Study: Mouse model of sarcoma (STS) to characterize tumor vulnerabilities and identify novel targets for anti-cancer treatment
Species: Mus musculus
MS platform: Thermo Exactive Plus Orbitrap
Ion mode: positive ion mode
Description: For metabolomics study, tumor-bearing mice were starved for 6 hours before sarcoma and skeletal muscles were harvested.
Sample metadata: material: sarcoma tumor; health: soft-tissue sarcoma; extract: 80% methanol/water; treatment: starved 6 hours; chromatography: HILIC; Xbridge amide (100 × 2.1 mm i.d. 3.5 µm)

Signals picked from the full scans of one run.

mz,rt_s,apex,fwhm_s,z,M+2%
415.994,435,1.2e5,6,-,-
156.519,435,1.1e5,5,-,-
109.011,435,9.8e4,8,-,-
206.048,435,6.8e4,17,-,-
822.618,436,4.5e5,6,2,-
80.964,436,4.4e5,10,-,-
505.058,436,3.6e5,8,-,-
396.023,436,3.5e5,9,-,-
501.567,436,2.1e5,7,-,-
83.454,436,2.0e5,8,-,-
699.577,436,1.8e5,7,-,-
645.055,436,1.8e5,7,1,-
393.078,436,1.5e5,7,-,-
129.014,436,1.3e5,9,-,-
414.566,436,6.4e4,6,-,-
76.620,436,5.6e4,5,-,-
254.030,436,5.5e4,8,-,-
507.140,436,5.4e4,6,-,-
557.126,437,2.8e5,8,-,-
637.071,437,2.5e5,7,1,-
97.345,437,1.9e5,6,-,-
636.094,437,1.8e5,7,-,-
574.560,437,1.8e5,8,-,-
509.580,437,1.6e5,7,-,-
648.062,437,1.3e5,8,-,-
130.017,437,1.2e5,9,-,-
824.592,437,1.2e5,7,-,-
762.083,437,1.2e5,7,1,-
705.615,437,1.1e5,6,-,-
747.629,437,9.2e4,5,2,-
90.400,437,6.1e4,6,-,-
575.060,437,5.9e4,7,-,-
583.049,437,4.9e4,8,-,-
397.021,437,4.8e4,9,-,-
91.054,438,4.4e5,8,-,-
388.035,438,3.7e5,8,-,-
95.049,438,3.1e5,8,-,-
128.013,438,2.3e5,10,-,-
520.040,438,1.8e5,8,-,-
575.559,438,1.5e5,8,-,-
807.155,438,1.5e5,5,-,-
707.563,438,1.4e5,8,-,-
448.351,438,1.3e5,6,-,-
255.037,438,1.2e5,8,-,-
525.045,438,1.1e5,7,-,-
330.010,438,1.1e5,9,-,-
832.578,438,6.5e4,7,-,-
148.097,439,3.3e5,6,-,-
618.145,439,2.9e5,6,-,-
743.160,439,2.1e5,5,-,-
747.128,439,2.1e5,5,1,-
119.016,439,1.5e5,9,-,-
368.116,439,1.2e5,5,-,-
129.030,439,1.1e5,9,-,-
539.022,439,1.0e5,3,-,-
247.058,440,3.4e5,7,-,-
241.204,440,2.6e5,6,-,-
141.066,440,2.5e5,7,-,-
273.006,440,2.5e5,14,-,-
306.994,440,1.2e5,5,-,-
189.018,441,4.7e5,7,-,-
491.115,441,3.3e5,6,-,-
342.239,441,2.4e5,9,-,-
616.129,441,1.7e5,5,-,-
181.980,441,1.7e5,7,-,-
223.006,441,1.1e5,5,-,-
158.129,441,1.1e5,13,-,-
230.045,441,6.6e4,8,-,-
360.195,443,1.5e5,9,-,-
216.055,443,1.3e5,6,-,-
274.093,443,1.1e5,13,-,-
263.054,443,1.1e5,10,-,-
207.029,443,9.4e4,10,-,-
200.077,443,7.1e4,5,-,-
253.118,443,6.6e4,6,-,-
366.100,443,6.6e4,5,-,-
240.108,443,5.9e4,7,-,-
203.737,443,5.6e4,6,-,-
117.068,444,3.6e5,6,-,-
198.062,444,3.2e5,6,-,-
242.079,444,2.1e5,5,-,-
167.032,444,2.0e5,6,-,-
286.114,444,1.6e5,6,-,-
302.091,444,1.6e5,6,-,-
88.087,444,1.1e5,6,-,-
100.111,444,9.8e4,6,-,-
299.127,444,7.8e4,19,-,-
197.059,444,6.5e4,6,-,-
232.049,444,6.3e4,4,-,-
90.526,444,6.1e4,5,-,-
98.060,444,3.6e4,18,-,-
116.074,445,2.4e5,8,-,-
231.134,445,1.6e5,6,-,-
321.203,445,1.4e5,5,-,-
82.998,445,1.0e5,17,-,-
102.968,445,9.2e4,14,-,-
127.039,445,8.1e4,4,-,-
201.016,445,5.0e4,16,-,-
181.029,446,4.0e5,16,-,-
74.060,446,9.1e4,18,-,-
